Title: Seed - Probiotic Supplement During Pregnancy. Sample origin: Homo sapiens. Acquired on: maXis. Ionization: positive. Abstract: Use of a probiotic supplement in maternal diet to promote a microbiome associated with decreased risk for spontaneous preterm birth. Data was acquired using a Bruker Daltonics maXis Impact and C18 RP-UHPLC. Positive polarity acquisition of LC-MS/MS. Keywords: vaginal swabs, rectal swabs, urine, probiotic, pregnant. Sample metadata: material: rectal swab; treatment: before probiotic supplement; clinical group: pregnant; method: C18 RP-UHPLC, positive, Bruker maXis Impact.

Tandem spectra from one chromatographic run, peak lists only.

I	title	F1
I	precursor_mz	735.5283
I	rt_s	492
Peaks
'735.5269' '100'
'733.5176' '2'
'732.4796' '2'
'733.4567' '1'
'365.1412' '1'
'184.0746' '1'
'675.8832' '1'
$$$$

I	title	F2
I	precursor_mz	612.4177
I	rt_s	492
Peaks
'612.4178' '100'
'609.3417' '13'
'610.3542' '7'
'317.1752' '3'
'609.4125' '2'
'609.8524' '2'
'283.2663' '1'
$$$$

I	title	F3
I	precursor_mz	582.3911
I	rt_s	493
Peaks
'582.3900' '100'
'263.0019' '15'
'580.3956' '7'
'579.3579' '6'
'558.0170' '5'
'162.9825' '4'
'180.9910' '4'
'244.9879' '4'
$$$$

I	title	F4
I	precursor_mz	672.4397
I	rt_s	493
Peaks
'672.4403' '100'
'670.3666' '4'
'670.8627' '3'
'670.4387' '3'
'669.4497' '3'
'669.3495' '1'
'337.1110' '1'
'177.1141' '1'
'184.0765' '1'
$$$$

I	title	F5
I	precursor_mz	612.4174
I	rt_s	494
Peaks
'612.4172' '100'
'609.3464' '5'
'610.3458' '3'
'283.2654' '2'
'315.1007' '2'
'269.1365' '1'
'609.4189' '1'
'609.8572' '1'
'317.1751' '1'
'515.2413' '1'
'609.4930' '1'
'259.0365' '1'
$$$$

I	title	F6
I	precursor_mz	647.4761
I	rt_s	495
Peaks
'647.4756' '100'
'337.1086' '5'
'645.4435' '1'
'338.1101' '1'
'612.4123' '1'
'612.9316' '1'
'505.2920' '1'
'89.0633' '1'
'281.1347' '1'
'645.3534' '1'
$$$$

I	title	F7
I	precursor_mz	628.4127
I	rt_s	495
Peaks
'628.4123' '100'
'626.4178' '2'
'625.0402' '1'
'625.4257' '1'
'625.3391' '1'
'333.1756' '1'
'505.2910' '1'
'149.0616' '1'
'89.0588' '1'
$$$$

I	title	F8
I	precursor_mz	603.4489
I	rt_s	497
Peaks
'603.4492' '100'
'601.3163' '3'
'117.0923' '3'
'447.2973' '3'
'389.2536' '2'
'505.3398' '2'
'175.1344' '2'
'411.3705' '2'
'315.0978' '2'
'233.1745' '1'
'563.3741' '1'
'157.1031' '1'
'313.1999' '1'
'601.4105' '1'
'179.0719' '1'
'371.2440' '1'
'545.2653' '1'
'255.1592' '1'
'499.2430' '1'
'546.2601' '1'
'564.3987' '1'
'448.2987' '1'
'166.0917' '1'
'99.0809' '1'
'331.2072' '1'
'365.1443' '1'
'489.1926' '1'
'505.2944' '1'
'545.3663' '1'
'561.3599' '1'
'409.2292' '1'
'485.3618' '1'
'601.2557' '1'
$$$$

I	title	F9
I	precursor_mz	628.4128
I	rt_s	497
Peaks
'628.4137' '100'
'626.3306' '7'
'625.0396' '6'
'625.3258' '6'
'331.2216' '4'
'625.4293' '3'
'626.4059' '3'
$$$$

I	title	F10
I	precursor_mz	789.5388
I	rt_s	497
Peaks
'789.5401' '100'
'337.1076' '3'
'365.1395' '3'
'184.0741' '3'
'787.5292' '2'
'787.9452' '2'
'787.4570' '2'
'477.3423' '2'
'551.3193' '1'
'552.3277' '1'
'786.4429' '1'
'475.3181' '1'
'366.1435' '1'
'786.5455' '1'
'451.3161' '1'
'786.4838' '1'
'338.1067' '1'
$$$$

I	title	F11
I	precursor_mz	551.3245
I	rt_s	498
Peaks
'551.3239' '100'
'449.2545' '14'
'477.2513' '8'
'549.3068' '7'
'451.2703' '6'
'495.2625' '4'
'478.2521' '3'
'452.2702' '2'
'450.2593' '2'
'496.2625' '2'
'519.3051' '2'
'493.2471' '1'
'548.3706' '1'
'393.1919' '1'
'377.2031' '1'
'549.3862' '1'
'133.0881' '1'
$$$$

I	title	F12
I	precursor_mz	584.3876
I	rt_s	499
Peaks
'584.3873' '100'
'581.3796' '3'
'582.3910' '2'
'319.1422' '1'
'525.3793' '1'
'581.8856' '1'
'541.2952' '1'
'519.3022' '1'
'177.1296' '1'
'261.1487' '1'
'558.0101' '1'
'173.0056' '1'
$$$$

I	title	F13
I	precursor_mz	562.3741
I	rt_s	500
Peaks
'562.3741' '100'
'559.4198' '22'
'560.4304' '10'
'559.1324' '9'
'560.1368' '8'
'560.8480' '2'
'333.1896' '1'
'159.1204' '1'
$$$$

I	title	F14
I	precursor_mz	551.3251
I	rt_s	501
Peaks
'551.3223' '100'
'549.3862' '13'
'507.3126' '12'
'449.2502' '10'
'495.2558' '9'
'223.0662' '8'
'477.2529' '8'
'515.3112' '7'
'281.0509' '6'
'519.3148' '5'
'451.2740' '5'
'518.3430' '5'
$$$$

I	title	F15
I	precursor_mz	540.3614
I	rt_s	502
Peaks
'540.3598' '100'
'355.0718' '14'
'223.0653' '8'
'299.0665' '8'
'356.0743' '7'
'285.0145' '4'
'207.0387' '4'
'267.0010' '4'
'281.0545' '4'
'268.0004' '3'
'357.0840' '2'
'537.3814' '2'
'256.2701' '2'
'225.0405' '2'
'73.0488' '2'
'478.3478' '2'
'227.0474' '2'
'358.0752' '2'
$$$$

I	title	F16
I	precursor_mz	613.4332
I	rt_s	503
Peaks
'613.4335' '100'
'611.4112' '28'
'611.9122' '21'
'317.1724' '1'
'610.3448' '1'
$$$$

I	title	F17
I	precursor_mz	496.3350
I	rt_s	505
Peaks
'496.3341' '100'
'494.3491' '9'
'493.3476' '7'
$$$$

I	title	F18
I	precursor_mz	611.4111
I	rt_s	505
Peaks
'611.4107' '100'
'609.3439' '27'
'317.1761' '4'
'608.3410' '3'
'561.3679' '2'
'609.4174' '2'
'609.8582' '2'
'429.3676' '2'
'283.2655' '2'
$$$$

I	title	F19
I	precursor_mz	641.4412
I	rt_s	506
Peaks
'641.4399' '100'
'305.1639' '1'
'639.4413' '1'
'638.5479' '1'
'449.2546' '1'
'283.2679' '1'
'638.4008' '1'
'638.4606' '1'
'337.1086' '1'
'639.3889' '1'
'638.9269' '1'
'121.1037' '1'
'211.1345' '1'
$$$$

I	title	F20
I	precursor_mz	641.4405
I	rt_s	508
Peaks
'641.4401' '100'
'305.1606' '1'
'639.4644' '1'
'638.4312' '1'
'639.4361' '1'
$$$$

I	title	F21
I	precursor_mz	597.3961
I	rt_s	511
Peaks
'597.3960' '100'
'574.3897' '9'
'261.1362' '5'
'594.3967' '4'
'595.4003' '4'
'574.9005' '4'
'575.8999' '3'
'493.2494' '2'
$$$$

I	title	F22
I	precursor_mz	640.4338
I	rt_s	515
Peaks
'640.4326' '100'
'637.4479' '3'
'637.5476' '2'
'325.2025' '2'
'638.5193' '1'
'637.5079' '1'
'638.9135' '1'
'317.1712' '1'
'337.1070' '1'
'638.3966' '1'
$$$$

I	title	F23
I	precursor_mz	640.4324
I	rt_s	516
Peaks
'640.4337' '100'
'337.1070' '2'
'590.3832' '1'
'638.4406' '1'
'637.5402' '1'
'637.4343' '1'
'637.3682' '1'
$$$$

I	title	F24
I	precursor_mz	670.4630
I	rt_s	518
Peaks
'670.4622' '100'
'667.5159' '3'
'667.3951' '3'
'668.3917' '1'
'667.0956' '1'
'668.5197' '1'
'668.3543' '1'
'667.9149' '1'
$$$$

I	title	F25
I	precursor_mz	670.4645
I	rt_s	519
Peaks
'670.4628' '100'
'667.5198' '1'
'667.4633' '1'
'667.4094' '1'
'668.4161' '1'
'668.4724' '1'
'668.5191' '1'
'667.9641' '1'
$$$$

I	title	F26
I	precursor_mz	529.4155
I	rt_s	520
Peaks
'529.4141' '100'
'527.3983' '22'
'233.1229' '3'
'485.3665' '2'
'123.1171' '2'
'271.1599' '2'
$$$$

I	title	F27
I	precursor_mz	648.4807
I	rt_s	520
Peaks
'337.1101' '100'
'117.0937' '15'
'108.0879' '13'
'157.1251' '13'
'645.4664' '13'
'87.0452' '13'
'338.1151' '11'
'175.1365' '9'
'645.3831' '8'
'645.8800' '7'
'646.4532' '7'
'646.3866' '6'
$$$$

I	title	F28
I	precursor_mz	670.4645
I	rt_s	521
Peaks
'670.4645' '100'
'667.3954' '1'
'667.4324' '1'
$$$$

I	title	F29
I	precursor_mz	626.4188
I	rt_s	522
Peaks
'623.0400' '100'
'626.4195' '63'
'624.0435' '25'
'541.0175' '10'
'603.4153' '6'
$$$$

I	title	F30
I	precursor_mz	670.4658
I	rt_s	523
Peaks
'670.4655' '100'
'407.2109' '3'
'617.3157' '1'
'667.4438' '1'
$$$$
